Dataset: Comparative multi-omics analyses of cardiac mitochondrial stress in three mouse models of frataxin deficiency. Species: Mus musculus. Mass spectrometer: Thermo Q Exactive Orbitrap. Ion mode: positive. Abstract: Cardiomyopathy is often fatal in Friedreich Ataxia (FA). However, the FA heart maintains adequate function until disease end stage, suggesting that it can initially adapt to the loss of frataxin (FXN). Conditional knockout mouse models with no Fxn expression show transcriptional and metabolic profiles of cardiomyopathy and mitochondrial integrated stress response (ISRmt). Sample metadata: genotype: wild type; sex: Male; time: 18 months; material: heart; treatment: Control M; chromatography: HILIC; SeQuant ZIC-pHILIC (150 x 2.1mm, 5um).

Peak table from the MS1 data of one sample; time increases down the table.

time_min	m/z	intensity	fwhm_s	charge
1.91	470.333	2.9e4	9	-
1.93	440.322	3.3e5	14	1
1.93	434.313	2.3e5	14	1
1.93	424.327	2.1e5	14	1
1.93	528.411	1.9e5	12	1
1.93	463.267	1.6e5	14	1
1.93	473.265	1.5e5	11	1
1.93	521.309	1.3e5	9	-
1.93	366.285	1.0e5	19	-
1.93	483.353	9.8e4	11	-
1.93	414.215	9.8e4	9	-
1.93	404.220	7.9e4	11	-
1.93	357.278	6.5e4	7	-
1.93	370.273	5.2e4	5	-
1.95	387.193	2.0e5	12	1
1.95	432.251	1.9e5	10	1
1.95	599.264	9.0e4	10	-
1.95	584.397	8.3e4	7	-
1.95	383.269	8.1e4	10	-
1.95	327.100	7.5e4	14	-
1.95	486.364	7.4e4	14	-
1.95	301.216	5.4e4	5	-
1.95	594.308	5.4e4	9	-
1.95	589.352	5.1e4	6	-
1.95	445.246	5.1e4	12	-
1.97	382.280	3.5e5	14	1
1.97	470.369	3.4e5	16	1
1.97	352.153	2.5e5	14	1
1.97	557.012	1.3e5	11	3
1.97	308.243	1.2e5	14	-
1.97	487.299	1.0e5	21	1
1.97	291.216	7.7e4	14	-
1.97	445.233	6.8e4	14	-
1.97	387.235	5.6e4	12	-
1.99	311.126	3.0e5	15	1
1.99	404.207	2.2e5	12	1
1.99	387.180	1.7e5	14	1
1.99	527.661	1.2e5	14	3
1.99	334.202	1.1e5	15	-
1.99	195.138	4.2e4	7	-
1.99	410.311	3.3e4	12	-
1.99	827.002	3.3e4	6	-
2.02	738.448	3.8e5	15	2
2.02	760.462	2.0e5	16	2
2.02	288.253	1.1e5	13	-
2.02	509.312	7.8e4	15	2
2.02	571.687	6.7e4	13	3
2.02	293.195	5.9e4	32	-
2.02	622.401	5.3e4	15	-
2.02	483.635	4.0e4	9	-
2.02	354.249	4.0e4	10	-
2.02	140.071	3.7e4	93	-
2.04	324.238	3.1e5	11	1
2.04	306.264	1.5e5	11	-
2.04	782.474	1.4e5	16	2
2.04	512.986	1.0e5	14	3
2.04	542.337	1.0e5	14	3
2.04	804.488	9.0e4	14	2
2.04	498.310	7.1e4	14	-
2.04	396.104	5.1e4	15	-
2.04	467.302	4.8e4	11	-
2.04	531.325	4.7e4	7	-
2.04	472.349	3.7e4	7	-
2.04	489.315	3.6e4	11	-
2.06	405.225	1.2e5	14	-
2.06	445.289	6.8e4	11	-
2.06	423.275	6.7e4	16	-
2.06	352.269	5.7e4	8	-
2.06	487.801	5.5e4	20	2
2.06	414.306	5.4e4	11	-
2.06	239.128	4.8e4	34	-
2.06	266.160	4.5e4	8	-
2.06	642.399	2.7e4	11	-
2.08	465.286	1.9e5	16	2
2.08	233.175	1.1e5	14	-
2.08	454.389	8.7e4	16	-
2.08	428.322	8.5e4	14	-
2.08	578.375	8.4e4	16	-
2.08	310.222	6.5e4	15	-
2.08	452.374	5.9e4	19	-
2.08	329.193	5.8e4	9	-
2.08	249.133	5.7e4	6	-
2.08	458.332	5.6e4	11	-
2.08	83.058	5.2e4	87	-
2.08	271.152	5.0e4	9	-
2.08	294.191	3.8e4	5	-
2.08	118.065	3.2e4	10	-
2.10	780.459	2.6e5	18	1
2.10	696.438	2.2e5	15	1
2.10	824.485	1.5e5	19	1
2.10	466.176	1.2e5	14	-
2.10	740.464	1.2e5	15	1
2.10	379.249	1.1e5	18	2
2.10	534.349	8.5e4	16	-
2.10	416.249	8.1e4	9	-
2.10	370.280	7.3e4	13	-
2.10	868.512	6.7e4	21	1
2.10	281.186	6.7e4	10	-
2.10	784.490	6.0e4	16	-
2.10	347.183	5.8e4	10	-
